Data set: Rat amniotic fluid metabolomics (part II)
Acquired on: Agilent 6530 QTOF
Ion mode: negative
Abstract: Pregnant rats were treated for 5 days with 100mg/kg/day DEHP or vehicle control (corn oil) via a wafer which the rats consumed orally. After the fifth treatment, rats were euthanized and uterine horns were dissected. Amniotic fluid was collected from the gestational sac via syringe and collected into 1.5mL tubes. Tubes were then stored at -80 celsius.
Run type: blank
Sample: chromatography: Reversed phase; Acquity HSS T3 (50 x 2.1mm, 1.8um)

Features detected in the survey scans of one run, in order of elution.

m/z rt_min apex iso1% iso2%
854.633 25.40 2.0e3 - -
889.579 25.40 1.9e3 65 28
584.519 25.40 1.8e3 46 40
868.606 25.40 1.5e3 58 -
939.601 25.41 2.2e3 52 -
794.541 25.43 4.1e3 62 -
864.608 25.43 3.2e3 63 -
814.599 25.44 7.2e3 55 -
882.605 25.44 2.5e3 59 -
874.578 25.44 2.4e3 58 -
701.492 25.44 2.2e3 43 47
711.519 25.44 1.6e3 54 -
611.489 25.47 5.3e3 38 -
612.492 25.47 2.3e3 - -
844.608 25.48 5.2e3 52 -
816.610 25.48 4.1e3 - -
965.617 25.48 2.1e3 - -
654.499 25.48 1.9e3 - -
866.626 25.51 2.8e3 61 26
428.187 25.52 2.1e3 - -
248.962 25.53 1.8e3 - -
908.600 25.54 4.6e3 57 22
675.475 25.54 2.3e3 46 53
970.572 25.54 2.1e3 65 27
652.521 25.54 1.9e3 - -
926.567 25.54 1.7e3 67 34
685.505 25.54 1.5e3 59 -
976.583 25.54 1.5e3 76 -
752.559 25.56 8.5e3 49 15
887.599 25.56 2.2e3 54 -
662.560 25.56 1.7e3 - -
897.631 25.57 8.3e3 58 20
959.601 25.57 3.8e3 68 24
819.616 25.57 7.9e3 51 46
915.588 25.57 3.8e3 58 23
85.947 25.58 1.6e3 - -
901.597 25.61 6.9e3 - -
794.568 25.61 5.4e3 50 20
826.578 25.61 1.6e3 48 38
115.956 25.62 3.4e3 - -
817.620 25.62 2.5e3 33 -
728.560 25.62 2.0e3 48 -
969.585 25.62 1.8e3 - -
822.582 25.62 1.0e4 49 45
159.947 25.62 4.4e3 - -
962.565 25.62 4.2e3 57 -
918.555 25.62 4.1e3 58 23
890.572 25.62 2.1e3 55 65
950.608 25.62 1.8e3 64 -
882.623 25.63 1.1e4 57 22
767.606 25.63 3.0e3 53 -
968.581 25.64 3.1e3 - -
902.597 25.64 2.2e3 38 -
146.925 25.65 3.8e3 - -
661.505 25.67 6.1e3 41 14
687.520 25.67 2.3e3 - -
677.491 25.67 1.7e3 - -
651.476 25.67 4.2e3 60 49
711.517 25.68 1.8e3 - -
847.632 25.69 5.8e3 48 13
866.629 25.71 4.0e3 55 20
991.635 25.71 4.0e3 47 21
778.572 25.71 2.7e3 53 16
845.632 25.72 1.1e4 58 -
985.617 25.72 6.1e3 59 24
941.607 25.72 5.5e3 65 27
752.560 25.72 5.2e3 52 -
957.970 25.72 2.9e3 30 -
913.618 25.72 2.9e3 61 -
983.994 25.72 2.7e3 21 -
840.646 25.72 3.4e3 55 -
688.588 25.72 3.2e3 54 18
870.666 25.72 1.8e3 66 -
774.535 25.72 1.7e3 57 -
678.557 25.73 2.8e3 51 -
776.559 25.74 3.2e3 53 -
711.521 25.74 1.9e3 52 22
701.493 25.75 3.0e3 - -
395.389 25.77 2.6e3 - -
304.913 25.78 1.7e3 - -
165.896 25.80 2.5e3 - -
754.340 25.81 2.0e3 38 35
752.344 25.81 1.7e3 49 -
830.610 25.83 1.7e3 - -
171.138 25.84 1.8e3 - -
114.934 25.84 1.5e3 - -
926.611 25.87 4.0e3 55 30
885.628 25.87 3.9e3 52 18
138.893 25.87 2.5e3 - -
947.604 25.87 1.7e3 60 34
807.616 25.87 2.8e3 49 48
848.599 25.87 2.5e3 59 51
988.580 25.87 1.7e3 60 -
256.236 25.88 1.6e3 - -
831.651 25.89 1.9e3 - -
882.624 25.90 2.4e3 54 25
916.597 25.90 1.6e3 - -
687.522 25.92 5.2e3 48 14
819.642 25.93 2.7e3 - -
835.632 25.93 1.7e3 44 -
828.654 25.94 3.1e3 - -
914.605 25.94 2.7e3 74 -
820.626 25.94 1.9e3 52 -
160.842 25.95 2.0e3 - -
845.661 25.96 2.9e3 - -
842.628 25.96 2.5e3 - -
892.643 25.98 2.9e3 61 23
153.869 26.00 2.7e3 - -
780.355 26.02 3.5e3 41 34
155.866 26.02 2.0e3 - -
774.407 26.02 1.6e3 - -
339.200 26.02 4.4e3 22 16
778.359 26.02 3.1e3 54 -
717.440 26.02 2.0e3 51 21
197.809 26.05 2.2e3 - -
230.873 26.07 1.5e3 - -
940.620 26.08 4.4e3 67 28
854.670 26.08 4.3e3 - -
728.560 26.08 3.4e3 46 11
846.643 26.09 3.6e3 - -
628.543 26.10 5.6e3 47 42
778.573 26.10 2.7e3 62 23
724.518 26.11 3.7e3 58 24
115.921 26.11 3.7e3 - -
638.572 26.11 2.0e3 49 -
911.647 26.12 6.6e3 66 24
929.604 26.12 2.5e3 76 -
979.634 26.12 2.3e3 - -
833.631 26.12 5.9e3 51 43
973.617 26.12 3.1e3 57 22
901.619 26.12 2.1e3 62 -
703.506 26.15 1.8e3 46 50
138.896 26.16 2.2e3 - -
832.652 26.17 2.0e3 - -
802.567 26.21 1.9e3 56 -
205.840 26.22 3.6e3 - -
869.664 26.22 1.6e3 - -
201.888 26.22 2.7e3 - -
191.861 26.22 2.3e3 - -
195.812 26.22 1.7e3 - -
135.898 26.22 1.5e3 - -
230.871 26.23 2.2e3 - -
203.885 26.23 1.8e3 - -
869.672 26.23 1.5e3 60 -
193.857 26.24 2.3e3 - -
207.837 26.25 3.3e3 - -
200.859 26.25 2.6e3 - -
284.877 26.25 2.6e3 - -
188.902 26.25 1.7e3 - -
183.855 26.26 1.5e3 - -
162.839 26.28 2.1e3 - -
728.343 26.29 2.2e3 41 85
940.619 26.31 1.8e3 71 -
847.650 26.31 1.6e3 - -
603.476 26.32 8.4e3 42 39
818.629 26.34 1.6e3 66 -
899.648 26.35 9.7e3 51 20
821.631 26.35 7.5e3 58 51
961.618 26.35 4.1e3 59 21
967.634 26.35 3.2e3 54 21
868.645 26.35 1.7e3 57 -
664.589 26.36 8.9e3 46 12
889.618 26.36 2.6e3 59 54
917.617 26.37 3.8e3 64 33
778.575 26.38 3.2e3 51 -
679.507 26.42 2.2e3 - -
173.958 26.45 3.4e3 - -
428.187 26.45 1.9e3 41 -
173.926 26.46 6.7e3 - -
987.633 26.47 7.0e3 57 23
159.948 26.47 4.3e3 - -
994.653 26.47 2.6e3 39 -
231.931 26.47 1.7e3 - -
943.622 26.47 6.6e3 70 -
754.576 26.47 1.7e3 49 42
915.635 26.48 3.9e3 64 -
622.579 26.48 2.0e3 50 -
977.606 26.48 1.8e3 55 -
860.684 26.49 2.9e3 - -
842.673 26.49 2.2e3 59 29
612.548 26.49 2.1e3 45 46
993.650 26.50 4.4e3 - -
983.622 26.50 1.8e3 - -
929.615 26.50 1.5e3 57 -
192.928 26.51 2.0e3 - -
639.520 26.56 8.5e3 39 -
155.866 26.57 2.0e3 - -
153.868 26.57 2.6e3 - -
693.438 26.60 1.5e3 62 -
754.359 26.62 3.6e3 47 94
230.872 26.62 2.4e3 - -
758.355 26.62 1.6e3 35 -
197.808 26.64 1.8e3 - -
205.840 26.65 2.8e3 - -
195.812 26.65 1.5e3 - -
182.900 26.65 1.5e3 - -
193.856 26.66 1.8e3 - -
173.929 26.67 5.4e3 - -
868.644 26.67 3.5e3 61 -
138.896 26.70 1.9e3 - -
796.577 26.70 1.9e3 60 -
994.653 26.72 2.0e3 - -
173.957 26.72 3.1e3 - -
652.587 26.72 1.5e3 42 -
925.663 26.73 1.0e4 54 19
987.635 26.73 4.6e3 59 22
943.622 26.73 3.8e3 72 30
642.561 26.73 3.0e3 55 42
738.536 26.73 2.5e3 62 24
218.955 26.74 2.2e3 - -
917.634 26.74 1.6e3 67 -
915.636 26.75 3.2e3 - -
847.648 26.76 7.7e3 59 -
845.673 26.76 2.6e3 49 -
160.842 26.76 1.9e3 - -
983.623 26.76 1.6e3 61 -
171.138 26.78 1.7e3 - -
138.895 26.79 2.0e3 - -
207.923 26.80 2.5e3 14 -
764.550 26.80 1.8e3 74 26
668.574 26.82 1.6e3 64 46
894.659 26.84 3.5e3 60 24
781.378 26.87 1.6e3 - -
665.536 26.88 8.7e3 42 -
780.374 26.89 3.3e3 - -
260.902 26.89 1.5e3 - -
782.371 26.90 3.6e3 45 -
939.677 26.91 1.5e3 58 22
871.689 26.92 3.9e3 66 -
102.937 26.93 5.2e3 - -
835.647 27.01 2.6e3 53 -
166.923 27.02 1.6e3 - -
913.662 27.02 3.1e3 60 -
975.634 27.02 1.7e3 - -
981.648 27.02 1.5e3 54 -
859.688 27.03 2.5e3 53 -
138.893 27.03 1.7e3 - -
668.575 27.06 6.5e3 45 37
764.550 27.07 8.8e3 62 21
678.604 27.07 2.0e3 59 16
195.812 27.09 2.0e3 - -
260.901 27.12 1.7e3 - -
132.869 27.13 2.5e3 - -
197.809 27.21 2.1e3 - -
942.634 27.21 1.8e3 75 45
921.673 27.22 2.3e3 44 -
920.675 27.23 3.7e3 65 27
132.869 27.23 2.4e3 - -
248.964 27.23 1.6e3 - -
165.895 27.30 2.2e3 - -
209.834 27.32 1.6e3 - -
656.575 27.33 3.1e3 41 48
199.850 27.33 2.1e3 - -
752.551 27.34 5.2e3 64 22
666.604 27.35 1.5e3 60 -
259.871 27.40 1.8e3 - -
249.843 27.43 1.9e3 - -
197.811 27.46 1.9e3 - -
599.320 27.53 3.8e3 - -
682.591 27.54 6.7e3 54 47
692.621 27.54 3.3e3 53 15
304.913 27.59 2.1e3 - -
287.836 27.60 1.6e3 - -
132.869 27.61 2.2e3 - -
284.879 27.65 3.9e3 - -
162.839 27.74 2.1e3 - -
193.857 27.75 3.0e3 - -
849.663 27.77 2.9e3 51 -
927.679 27.78 3.6e3 - -
945.641 27.78 1.5e3 - -
173.928 27.79 4.3e3 - -
197.809 27.79 2.3e3 - -
989.650 27.79 1.7e3 61 -
149.919 27.80 1.7e3 - -
928.682 27.82 2.1e3 38 -
159.947 27.82 1.6e3 - -
692.621 27.88 5.1e3 48 16
776.571 27.89 1.6e3 52 -
231.870 27.97 1.6e3 - -
201.887 28.00 3.1e3 - -
792.580 28.10 2.8e3 57 -
657.524 28.17 3.3e3 47 47
417.241 28.18 1.9e3 - -
670.590 28.20 2.1e3 - -
766.565 28.22 3.7e3 64 -
259.872 28.26 1.8e3 - -
896.677 28.29 1.9e3 - -
102.938 28.38 4.7e3 - -
923.694 28.43 2.6e3 38 -
197.809 28.46 2.1e3 - -
922.691 28.48 4.3e3 - -
260.901 28.51 1.7e3 - -
102.938 28.53 4.7e3 - -
369.240 28.55 1.6e3 - -
209.834 28.56 1.6e3 - -
102.934 28.67 4.2e3 - -
102.953 28.68 3.0e3 - -
102.938 28.71 4.1e3 - -
173.927 28.72 2.8e3 - -
414.889 28.74 1.5e3 - -
102.938 28.79 4.2e3 - -
284.879 28.84 3.7e3 - -
102.953 28.88 2.6e3 - -
259.871 28.89 1.6e3 - -
780.583 28.89 1.6e3 62 26
102.939 29.03 3.8e3 - -
209.834 29.23 1.6e3 - -
780.583 29.26 9.3e3 59 24
684.608 29.26 5.0e3 51 42
694.638 29.26 2.8e3 48 -
102.939 29.29 4.1e3 - -
173.929 29.31 2.4e3 - -
249.844 29.31 1.6e3 - -
102.933 29.39 4.1e3 - -
102.952 29.39 3.0e3 - -
369.240 29.43 1.6e3 - -
102.942 29.44 3.6e3 - -
102.953 29.45 2.9e3 - -
102.942 29.71 3.4e3 - -
284.925 29.82 1.6e3 - -
